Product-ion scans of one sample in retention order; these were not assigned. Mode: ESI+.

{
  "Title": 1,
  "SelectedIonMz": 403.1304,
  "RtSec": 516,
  "mz": [135.0413,149.0233,150.0262,151.0378,165.0542,167.0684,181.0475,187.0744,189.0547,191.0311,191.0587,201.0578,219.0625,323.0909],
  "intensity": [85,999,126,133,189,163,77,68,94,66,55,156,104,110]
}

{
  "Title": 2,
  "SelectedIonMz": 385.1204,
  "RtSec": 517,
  "mz": [135.0434,143.0501,149.0239,150.0282,151.0403,165.0551,167.0702,168.0726,173.0586,177.0549,189.0597,191.0330,201.0541,355.1129],
  "intensity": [206,134,441,63,75,109,999,99,171,96,55,64,202,126]
}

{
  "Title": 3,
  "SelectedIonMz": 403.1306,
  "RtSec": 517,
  "mz": [135.0473,149.0236,150.0306,151.0419,167.0679,173.0597,187.0760,189.0531,191.0336,201.0639,219.0654,323.0900,355.1184,367.1074],
  "intensity": [121,999,116,69,199,51,63,81,106,61,81,109,60,57]
}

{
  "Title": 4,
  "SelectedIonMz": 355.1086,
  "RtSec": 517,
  "mz": [135.0447,137.0595,138.0672,149.0234,177.0543,325.1147],
  "intensity": [106,999,67,156,50,68]
}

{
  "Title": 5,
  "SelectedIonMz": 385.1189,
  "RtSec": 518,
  "mz": [135.0440,143.0481,147.0438,149.0243,150.0270,151.0413,165.0562,167.0703,168.0786,173.0612,177.0536,201.0556,203.0736,355.1170],
  "intensity": [149,98,38,492,32,50,52,999,77,110,79,227,45,75]
}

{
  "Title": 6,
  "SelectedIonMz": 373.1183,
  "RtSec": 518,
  "mz": [135.0419,137.0627,149.0232,150.0239,151.0365,153.0425,157.0655,161.0586,189.0544,189.0941,203.0747,219.0639,305.0742,307.0952],
  "intensity": [133,150,999,90,199,54,141,45,62,99,80,46,61,44]
}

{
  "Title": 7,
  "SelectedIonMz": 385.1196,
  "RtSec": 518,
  "mz": [135.0460,143.0491,149.0228,150.0268,165.0529,167.0711,168.0739,173.0607,174.0615,177.0545,201.0544,203.0710,355.1161],
  "intensity": [129,140,402,44,53,999,94,163,34,69,256,59,82]
}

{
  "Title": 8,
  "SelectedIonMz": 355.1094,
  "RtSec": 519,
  "mz": [135.0445,137.0597,138.0623,149.0238,173.0601,203.0670,325.1057],
  "intensity": [81,999,136,127,31,34,69]
}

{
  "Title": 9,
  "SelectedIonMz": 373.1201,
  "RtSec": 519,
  "mz": [81.0333,129.0675,135.0454,137.0611,149.0238,150.0270,151.0394,157.0645,189.0565,189.0889,201.0527,203.0725,293.0801,307.0927],
  "intensity": [70,56,160,226,999,121,160,164,55,106,116,98,87,60]
}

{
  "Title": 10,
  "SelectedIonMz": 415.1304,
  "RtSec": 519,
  "mz": [135.0432,149.0236,150.0247,151.0437,169.0884,181.0862,189.0580,195.0650,217.0501,235.0966,263.0911,355.1117,385.1280,386.1290],
  "intensity": [150,999,105,100,79,413,124,755,110,357,120,100,668,181]
}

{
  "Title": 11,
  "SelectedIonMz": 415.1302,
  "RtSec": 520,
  "mz": [135.0445,149.0237,150.0270,151.0379,166.0621,181.0857,189.0548,195.0651,196.0709,235.0944,263.0945,355.1189,385.1267,386.1343],
  "intensity": [59,999,68,126,72,452,105,604,95,346,62,91,604,122]
}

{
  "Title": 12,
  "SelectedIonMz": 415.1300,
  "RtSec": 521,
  "mz": [149.0234,150.0285,151.0384,166.0646,181.0865,189.0558,195.0659,217.0493,235.0975,236.1009,263.0924,355.1138,385.1273,386.1316],
  "intensity": [999,73,140,61,396,149,517,79,346,59,68,76,624,147]
}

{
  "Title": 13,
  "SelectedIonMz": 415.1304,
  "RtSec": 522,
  "mz": [149.0235,150.0253,151.0397,166.0605,181.0860,189.0556,195.0649,196.0694,217.0501,235.0971,263.0923,355.1164,385.1277,386.1327],
  "intensity": [999,83,150,66,355,100,601,69,69,404,108,76,650,162]
}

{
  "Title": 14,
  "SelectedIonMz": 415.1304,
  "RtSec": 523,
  "mz": [135.0448,149.0234,150.0277,151.0378,166.0611,181.0872,189.0559,195.0656,196.0691,235.0965,263.0890,355.1183,385.1277,386.1318],
  "intensity": [61,999,83,144,66,353,102,582,56,348,73,85,601,125]
}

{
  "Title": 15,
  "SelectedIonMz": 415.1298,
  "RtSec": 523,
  "mz": [135.0446,149.0236,150.0255,151.0390,181.0864,189.0551,195.0651,196.0689,217.0498,235.0963,263.0919,355.1184,385.1288,386.1323],
  "intensity": [69,999,74,164,393,131,668,60,85,357,102,81,668,167]
}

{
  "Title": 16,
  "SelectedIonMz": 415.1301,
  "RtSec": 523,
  "mz": [135.0457,149.0239,150.0268,151.0392,181.0857,189.0542,195.0644,196.0697,217.0490,235.0958,263.0927,355.1185,385.1285,386.1322],
  "intensity": [64,999,90,146,437,119,633,72,97,365,83,90,661,132]
}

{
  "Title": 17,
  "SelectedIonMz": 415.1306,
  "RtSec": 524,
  "mz": [149.0239,150.0263,151.0388,166.0633,181.0869,189.0548,195.0655,196.0676,217.0515,235.0956,263.0895,355.1220,385.1277,386.1317],
  "intensity": [999,83,154,60,393,115,635,68,67,382,81,64,609,149]
}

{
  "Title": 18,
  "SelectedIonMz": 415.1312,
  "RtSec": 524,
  "mz": [135.0429,149.0237,150.0274,151.0384,181.0873,189.0559,195.0656,196.0677,217.0496,235.0963,263.0908,355.1129,385.1273,386.1289],
  "intensity": [82,999,74,134,345,100,699,86,79,376,80,92,606,157]
}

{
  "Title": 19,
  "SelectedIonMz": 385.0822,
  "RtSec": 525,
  "mz": [135.0435,143.0480,147.0443,149.0234,150.0255,151.0429,167.0696,168.0720,173.0587,177.0556,201.0555,203.0675,337.0683,355.1202],
  "intensity": [143,138,57,608,83,53,999,142,173,166,218,46,70,102]
}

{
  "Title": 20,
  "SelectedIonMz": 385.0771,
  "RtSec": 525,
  "mz": [135.0424,136.0459,143.0461,147.0468,149.0247,151.0403,165.0556,167.0716,168.0730,173.0608,177.0543,191.0343,201.0541,355.1172],
  "intensity": [181,45,139,49,754,50,124,999,125,174,176,51,263,92]
}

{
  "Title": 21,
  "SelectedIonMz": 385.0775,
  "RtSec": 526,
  "mz": [135.0428,143.0509,147.0414,149.0233,150.0300,165.0530,167.0705,168.0740,173.0565,177.0551,191.0336,201.0526,203.0693,355.1225],
  "intensity": [209,128,98,801,59,85,999,126,205,279,53,208,65,113]
}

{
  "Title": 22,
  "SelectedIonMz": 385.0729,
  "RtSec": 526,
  "mz": [135.0447,143.0477,147.0440,149.0237,150.0254,165.0560,167.0699,168.0717,173.0623,177.0533,191.0348,201.0539,203.0693,355.1097],
  "intensity": [214,152,64,999,74,62,998,141,192,295,88,236,131,105]
}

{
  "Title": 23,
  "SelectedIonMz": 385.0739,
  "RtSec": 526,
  "mz": [135.0441,143.0503,147.0424,149.0238,150.0300,167.0708,168.0771,173.0590,177.0549,191.0348,201.0558,202.0575,203.0696,355.1199],
  "intensity": [216,128,140,842,87,999,111,202,265,82,211,78,74,112]
}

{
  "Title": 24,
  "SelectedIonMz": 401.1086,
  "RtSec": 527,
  "mz": [107.0460,149.0234,151.0422,165.0513,167.0697,177.0923,181.0445,181.0848,187.0746,192.0427,201.0508,205.0850,219.0780,310.1095],
  "intensity": [116,999,128,145,242,187,135,119,155,100,160,247,95,90]
}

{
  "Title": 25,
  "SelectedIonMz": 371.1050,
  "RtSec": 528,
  "mz": [123.0438,135.0455,137.0593,149.0242,150.0293,151.0380,152.0439,173.0615,189.0539,189.0828,201.0592,319.1060,325.0976,339.0962],
  "intensity": [57,180,83,999,111,207,61,49,90,83,47,69,59,100]
}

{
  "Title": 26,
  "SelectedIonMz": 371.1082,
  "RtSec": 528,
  "mz": [123.0432,135.0441,137.0601,149.0241,150.0258,151.0381,157.0653,187.0676,189.0585,201.0586,293.0815,325.1075,339.1145,340.0849],
  "intensity": [157,158,110,999,98,190,99,55,107,67,42,79,41,50]
}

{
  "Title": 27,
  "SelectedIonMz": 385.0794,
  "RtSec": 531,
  "mz": [135.0441,143.0498,147.0481,149.0234,150.0277,167.0700,168.0754,173.0589,177.0542,191.0314,191.0778,201.0561,203.0681,355.1211],
  "intensity": [186,133,61,999,117,647,71,213,266,97,66,193,89,52]
}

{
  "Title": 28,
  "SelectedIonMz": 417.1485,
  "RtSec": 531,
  "mz": [149.0230,165.0536,167.0732,181.0882,195.0669,203.0713,205.0858,215.0737,217.0882,233.0763,328.0909,329.1014,381.1342,385.1264],
  "intensity": [605,414,258,235,423,999,365,202,291,188,435,178,208,211]
}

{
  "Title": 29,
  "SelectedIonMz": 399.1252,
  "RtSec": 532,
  "mz": [135.0422,149.0243,151.0384,151.0751,165.0562,177.0963,179.0353,189.0546,205.0841,219.0654,309.1115,328.0980,369.0981,370.1102],
  "intensity": [99,999,239,136,407,136,500,179,128,267,115,127,549,103]
}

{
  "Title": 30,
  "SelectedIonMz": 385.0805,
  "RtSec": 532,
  "mz": [135.0458,143.0480,147.0428,149.0231,150.0268,167.0700,173.0591,177.0537,191.0355,191.0663,201.0536,202.0605,337.0739,355.1166],
  "intensity": [193,99,97,999,97,771,179,283,61,73,221,53,80,57]
}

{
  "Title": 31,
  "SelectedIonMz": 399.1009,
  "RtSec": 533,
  "mz": [149.0235,150.0269,151.0398,153.0531,165.0551,179.0335,181.0488,189.0563,217.0500,219.0649,247.0561,339.0881,369.0985,370.1017],
  "intensity": [999,92,160,67,394,653,83,132,90,295,89,92,510,166]
}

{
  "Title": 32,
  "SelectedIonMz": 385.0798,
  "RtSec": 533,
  "mz": [135.0443,143.0519,147.0483,149.0227,150.0275,167.0706,168.0773,173.0583,177.0564,191.0344,191.0709,201.0587,203.0707,337.0742],
  "intensity": [225,128,63,999,99,708,66,145,257,76,78,161,54,45]
}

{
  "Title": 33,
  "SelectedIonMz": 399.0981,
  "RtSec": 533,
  "mz": [135.0437,149.0241,150.0256,151.0396,165.0547,179.0344,181.0511,189.0557,217.0498,219.0666,247.0599,339.0840,369.0978,370.1046],
  "intensity": [87,999,92,180,420,648,69,119,53,337,108,93,601,112]
}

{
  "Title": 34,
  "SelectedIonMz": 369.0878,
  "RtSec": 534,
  "mz": [123.0435,135.0447,149.0221,150.0256,151.0376,165.0560,179.0345,189.0547,217.0556,219.0798,247.0592,309.1151,339.0862,339.1426],
  "intensity": [85,141,999,102,131,41,48,109,76,67,64,42,115,62]
}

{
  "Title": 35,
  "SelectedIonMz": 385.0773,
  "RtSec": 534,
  "mz": [135.0416,143.0502,147.0460,149.0240,150.0234,167.0709,173.0611,177.0569,179.0308,191.0327,191.0671,201.0540,337.0704,355.1188],
  "intensity": [240,156,99,999,73,773,153,188,49,57,87,208,51,111]
}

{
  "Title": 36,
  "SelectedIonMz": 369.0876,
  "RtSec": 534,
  "mz": [123.0457,135.0433,149.0239,150.0273,151.0385,161.0644,179.0329,181.0845,189.0499,265.0821,308.1288,309.0632,339.0846,340.0950],
  "intensity": [64,163,999,171,165,50,129,53,136,53,52,52,180,53]
}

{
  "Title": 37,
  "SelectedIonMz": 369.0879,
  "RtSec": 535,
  "mz": [123.0445,135.0430,149.0227,150.0263,151.0407,161.0592,165.0529,179.0348,185.0646,189.0575,217.0474,218.0787,308.0751,339.0819],
  "intensity": [111,164,999,106,152,51,110,94,50,101,49,49,54,159]
}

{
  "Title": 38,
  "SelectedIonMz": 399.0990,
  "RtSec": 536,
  "mz": [135.0436,149.0245,150.0290,151.0397,165.0554,179.0345,181.0478,189.0548,217.0495,219.0667,247.0621,339.0880,369.0965,370.1028],
  "intensity": [77,999,82,141,397,619,74,159,85,309,110,96,561,156]
}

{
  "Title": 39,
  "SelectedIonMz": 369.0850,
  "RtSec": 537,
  "mz": [79.0586,93.0333,123.0404,135.0482,149.0232,151.0394,152.0377,161.0593,165.0544,179.0349,189.0549,217.0522,309.0849,339.0929],
  "intensity": [57,45,65,60,999,159,40,50,69,86,85,64,37,135]
}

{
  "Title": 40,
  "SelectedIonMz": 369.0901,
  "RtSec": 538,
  "mz": [123.0444,135.0455,149.0250,150.0277,151.0389,165.0561,179.0327,189.0548,217.0502,247.0813,277.0919,305.0753,339.1018,340.0916],
  "intensity": [117,126,999,165,178,49,141,43,43,81,43,62,91,67]
}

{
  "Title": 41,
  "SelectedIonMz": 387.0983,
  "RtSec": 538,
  "mz": [123.0417,135.0448,137.0576,143.0531,149.0242,150.0258,161.0589,167.0699,168.0767,171.0425,173.0598,181.0853,201.0544,293.0840],
  "intensity": [160,179,103,173,943,131,160,999,108,160,215,150,252,153]
}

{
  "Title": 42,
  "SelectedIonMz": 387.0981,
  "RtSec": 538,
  "mz": [123.0456,135.0461,137.0573,143.0481,149.0237,150.0282,167.0704,168.0732,173.0597,177.0517,201.0580,293.0842,294.0843,355.1088],
  "intensity": [120,147,135,168,950,158,999,182,203,88,183,158,87,95]
}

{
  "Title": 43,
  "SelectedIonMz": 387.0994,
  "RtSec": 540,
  "mz": [135.0414,137.0599,143.0464,149.0227,151.0405,167.0694,168.0745,171.0454,173.0596,177.0554,201.0544,203.0684,293.0840,355.1165],
  "intensity": [167,89,102,455,108,999,158,93,136,136,181,65,98,69]
}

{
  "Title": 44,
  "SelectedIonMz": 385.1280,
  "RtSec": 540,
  "mz": [135.0443,143.0475,149.0238,151.0382,167.0708,168.0711,173.0613,177.0595,201.0548,202.0526,203.0681,293.0852,355.1238,385.1283],
  "intensity": [94,134,480,49,999,83,130,70,290,47,44,82,66,47]
}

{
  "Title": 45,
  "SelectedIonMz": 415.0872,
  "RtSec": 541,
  "mz": [135.0443,149.0230,165.0580,177.0588,179.0312,181.0893,189.0527,195.0653,203.0693,207.0618,217.0482,235.0919,369.0993,385.1245],
  "intensity": [245,999,186,128,256,355,139,449,195,129,107,139,111,242]
}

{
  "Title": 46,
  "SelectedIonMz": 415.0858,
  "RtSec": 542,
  "mz": [135.0459,149.0236,165.0538,166.0587,177.0545,179.0331,181.0853,189.0543,195.0650,201.0572,203.0707,207.0632,235.0912,385.1240],
  "intensity": [164,999,222,84,218,339,132,78,281,116,102,151,128,181]
}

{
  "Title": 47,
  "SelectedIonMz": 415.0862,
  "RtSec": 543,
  "mz": [135.0430,149.0233,165.0562,167.0735,177.0566,179.0326,181.0882,189.0555,191.0674,195.0656,207.0624,217.0482,235.0946,385.1267],
  "intensity": [303,999,250,187,223,851,248,165,158,391,139,172,181,232]
}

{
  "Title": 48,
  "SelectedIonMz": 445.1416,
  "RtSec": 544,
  "mz": [165.0549,166.0588,179.0358,181.0492,181.0864,195.0648,196.0664,219.0623,235.0957,236.1032,247.0604,263.0974,415.1406,416.1407],
  "intensity": [888,118,863,213,855,999,119,693,679,126,260,209,819,347]
}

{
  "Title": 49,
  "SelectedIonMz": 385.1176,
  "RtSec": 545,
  "mz": [135.0422,143.0497,149.0239,151.0390,167.0698,168.0746,173.0593,177.0512,189.0542,201.0560,203.0705,233.0436,355.1159],
  "intensity": [141,111,254,132,999,103,136,33,46,211,45,40,78]
}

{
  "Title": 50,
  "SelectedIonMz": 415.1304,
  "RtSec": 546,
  "mz": [149.0235,165.0569,166.0591,167.0708,168.0758,173.0596,179.0342,180.0365,181.0503,195.0684,203.0703,231.0654,233.0818,385.1273],
  "intensity": [124,127,36,999,83,141,203,37,42,45,111,160,69,133]
}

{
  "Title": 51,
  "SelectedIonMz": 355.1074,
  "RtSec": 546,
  "mz": [135.0444,136.0485,137.0603,138.0643,149.0245,151.0388,173.0606,201.0548,203.0717,325.1104,355.1119],
  "intensity": [505,37,999,94,119,101,46,46,38,73,66]
}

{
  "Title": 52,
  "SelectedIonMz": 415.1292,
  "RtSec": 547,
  "mz": [149.0227,165.0553,167.0705,168.0743,173.0615,179.0347,181.0496,203.0695,231.0645,233.0786,385.1306,386.1278],
  "intensity": [72,144,999,102,101,159,39,138,178,65,119,32]
}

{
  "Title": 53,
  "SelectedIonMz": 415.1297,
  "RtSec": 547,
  "mz": [149.0244,165.0544,167.0705,168.0737,173.0605,179.0332,181.0519,203.0697,231.0660,233.0799,385.1280],
  "intensity": [62,122,999,104,130,189,43,125,153,54,111]
}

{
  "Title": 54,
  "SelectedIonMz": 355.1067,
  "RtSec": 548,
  "mz": [135.0440,136.0470,137.0603,138.0623,143.0478,149.0240,151.0377,203.0721,325.1063],
  "intensity": [420,34,999,94,40,124,40,31,77]
}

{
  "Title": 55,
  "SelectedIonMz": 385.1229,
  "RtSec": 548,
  "mz": [135.0433,137.0597,138.0641,143.0496,149.0232,151.0376,165.0545,167.0709,168.0747,173.0617,179.0346,201.0544,355.1181,385.1266],
  "intensity": [411,999,84,79,180,84,90,476,68,97,106,148,139,114]
}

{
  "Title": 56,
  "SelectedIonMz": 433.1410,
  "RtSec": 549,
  "mz": [149.0211,165.0531,167.0706,179.0342,180.0404,181.0516,187.0736,219.0639,231.0643,233.0813,235.0954,385.1237,397.1312,415.1380],
  "intensity": [178,368,370,999,92,117,103,143,261,111,116,120,90,171]
}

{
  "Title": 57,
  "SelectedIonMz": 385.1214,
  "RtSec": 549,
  "mz": [135.0445,137.0597,138.0631,143.0501,149.0236,165.0553,167.0696,173.0580,177.0547,179.0344,181.0497,201.0532,203.0689,355.1198],
  "intensity": [301,999,83,34,98,90,234,73,36,115,35,59,50,109]
}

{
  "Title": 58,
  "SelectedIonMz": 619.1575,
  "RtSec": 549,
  "mz": [85.0280,127.0392,135.0444,149.0228,187.0753,201.0529,231.0609,249.0727,323.0868,335.0885,353.0999,354.1049,371.1129,372.1087],
  "intensity": [189,300,475,180,142,145,278,143,247,357,999,165,747,179]
}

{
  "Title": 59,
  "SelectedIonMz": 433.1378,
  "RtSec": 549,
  "mz": [165.0563,167.0705,179.0339,180.0393,181.0480,187.0781,195.0651,219.0631,219.1036,231.0650,261.0754,385.1272,397.1250,415.1404],
  "intensity": [244,231,999,101,191,95,76,111,81,349,76,92,71,106]
}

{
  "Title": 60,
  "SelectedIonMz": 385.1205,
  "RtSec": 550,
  "mz": [135.0442,137.0597,138.0654,143.0489,149.0242,151.0402,165.0534,167.0712,173.0598,179.0339,201.0511,203.0729,233.0815,355.1174],
  "intensity": [221,999,75,34,64,43,85,131,49,121,33,48,35,96]
}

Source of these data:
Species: Eremophila calorhabdos
MS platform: micrOTOF-Q II
Phylogenetic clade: h14
Setting: eremean
Material: leaf extract
Data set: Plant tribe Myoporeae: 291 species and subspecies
